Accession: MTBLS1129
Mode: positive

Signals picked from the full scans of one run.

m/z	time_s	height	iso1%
736.396	218	4.6e3	-
786.754	219	3.7e3	-
788.928	219	1.9e4	57
789.178	219	1.6e4	-
788.680	219	9.8e3	53
639.136	219	3.7e3	-
768.417	219	1.2e4	-
768.587	219	1.1e4	-
331.205	219	1.0e4	-
921.904	219	9.6e3	-
922.108	219	9.2e3	-
768.757	219	7.6e3	-
922.303	219	6.1e3	-
177.955	219	5.9e3	-
768.925	219	5.0e3	-
768.088	219	4.2e3	-
922.510	219	3.9e3	-
255.945	220	1.5e4	-
764.587	220	4.2e3	-
744.057	220	7.2e3	-
764.407	220	5.4e3	75
884.277	221	1.8e4	-
885.279	221	1.8e4	-
743.726	221	1.3e4	-
743.893	221	1.1e4	-
892.465	221	8.5e3	-
917.090	221	5.9e3	-
889.073	221	5.7e3	-
744.226	221	5.4e3	-
741.062	221	5.1e3	-
741.236	221	4.9e3	-
743.389	221	4.6e3	70
889.270	221	4.5e3	-
737.897	221	2.0e4	-
737.067	221	1.8e4	45
892.268	221	1.1e4	-
272.933	221	9.3e3	-
892.064	221	8.5e3	-
917.285	221	5.5e3	-
747.217	221	4.9e3	-
257.975	221	4.7e3	-
747.401	221	4.6e3	-
764.238	221	4.6e3	89
637.765	221	3.9e3	-
740.893	221	3.8e3	133
632.202	221	3.8e3	-
726.647	222	7.4e3	-
726.392	222	5.6e3	125
272.936	222	9.1e3	-
814.633	223	8.1e3	-
786.593	223	4.2e3	-
815.250	223	4.1e3	-
814.844	223	1.0e4	-
814.644	223	9.2e3	-
273.955	223	4.6e3	-
815.041	224	7.3e3	-
814.433	224	4.1e3	-
177.951	224	6.7e3	-
337.225	224	9.0e3	22
218.151	224	6.0e3	-
885.070	224	3.9e3	-
218.974	225	4.3e3	-
837.453	225	1.8e4	-
837.652	225	1.7e4	-
740.029	225	5.4e3	117
837.249	226	1.6e4	16
837.858	226	1.1e4	-
837.057	226	7.3e3	64
908.086	226	5.3e3	-
907.695	226	4.2e3	-
845.048	226	4.0e3	-
756.754	226	7.7e3	-
773.167	226	7.4e3	64
774.554	226	7.1e3	-
756.917	226	6.7e3	-
907.890	226	6.1e3	-
772.916	226	5.0e3	128
853.864	226	4.8e3	-
757.085	226	4.4e3	-
929.674	226	4.2e3	-
908.288	226	3.9e3	-
653.638	226	3.7e3	-
921.880	226	2.7e4	14
768.574	226	2.2e4	-
921.481	226	2.2e4	25
922.082	226	1.8e4	-
658.635	226	1.5e4	-
765.576	226	1.3e4	79
765.412	226	1.2e4	138
658.489	226	1.1e4	-
918.288	226	1.0e4	-
653.211	226	1.0e4	-
922.279	226	1.0e4	-
788.920	226	9.0e3	-
946.705	226	8.8e3	-
946.502	226	8.8e3	-
653.354	226	8.7e3	-
768.907	226	7.9e3	-
921.278	226	7.6e3	-
853.457	226	7.5e3	-
893.246	226	7.5e3	-
929.472	226	7.5e3	-
747.210	226	7.3e3	-
788.753	226	7.1e3	105
653.070	226	7.1e3	-
946.301	226	6.9e3	-
892.992	226	6.8e3	89
933.762	226	6.5e3	83
926.072	226	6.3e3	-
853.665	226	6.3e3	-
934.007	226	6.2e3	-
653.500	226	5.9e3	-
919.088	226	5.7e3	-
946.899	226	5.4e3	-
834.423	226	5.3e3	-
926.482	226	4.3e3	-
768.075	227	2.7e4	133
918.688	227	1.3e4	-
658.920	227	8.1e3	-
747.407	227	8.1e3	-
929.275	227	7.5e3	-
918.894	227	7.1e3	-
747.614	227	7.0e3	-
774.393	227	6.0e3	117
926.274	227	6.0e3	-
658.357	227	6.0e3	-
771.902	227	5.7e3	-
659.066	227	5.5e3	-
774.897	227	4.7e3	-
925.876	227	4.5e3	-
892.738	227	3.7e3	76
771.734	227	3.7e3	102
385.146	227	1.7e4	16
658.156	227	4.2e3	-
686.777	228	4.5e3	-
232.927	228	7.4e3	-
835.429	228	3.8e3	-
126.990	229	5.4e3	-
204.175	229	5.2e3	-
273.951	229	4.4e3	-
928.652	229	3.7e3	-
773.706	229	8.4e3	-
843.851	229	7.9e3	78
773.880	229	6.1e3	-
774.053	229	6.1e3	-
710.038	229	4.9e3	-
928.247	229	4.6e3	-
928.046	229	4.3e3	-
844.251	230	2.2e4	-
844.452	230	1.8e4	-
844.048	230	1.7e4	20
844.652	230	1.0e4	-
851.840	230	5.7e3	-
928.452	230	5.0e3	-
282.907	230	3.7e3	-
807.641	230	8.5e3	-
807.842	230	7.1e3	-
177.955	230	7.1e3	-
758.565	230	6.7e3	44
893.493	230	5.4e3	-
815.228	230	5.0e3	-
815.028	230	4.5e3	-
273.955	230	4.4e3	-
815.437	230	3.9e3	-
256.958	230	3.7e3	-
807.440	230	7.6e3	-
815.426	230	5.4e3	-
787.176	230	5.1e3	-
315.176	230	4.8e3	-
808.037	230	4.3e3	-
465.210	230	3.8e3	-
785.044	231	4.8e3	137
962.446	231	4.7e3	-
361.201	231	1.0e4	27
728.885	231	3.8e3	73
866.867	231	2.8e4	-
866.665	231	2.2e4	20
867.268	231	1.5e4	-
867.475	231	9.3e3	-
866.465	231	9.1e3	-
874.461	231	6.2e3	-
874.254	231	4.2e3	-
389.250	231	3.9e3	-
722.556	231	3.9e3	-
272.933	232	9.9e3	-
874.656	232	3.8e3	-
784.577	232	4.5e3	-
177.951	233	6.1e3	-
218.974	233	4.1e3	-
714.723	233	3.7e3	-
255.942	233	1.3e4	-
126.992	234	5.5e3	-
257.975	234	4.5e3	-
282.907	234	3.8e3	-
218.151	234	6.2e3	-
273.951	234	4.7e3	-
729.318	234	4.3e3	107
478.329	234	4.2e3	-
236.999	235	6.0e3	-
255.942	236	1.3e4	-
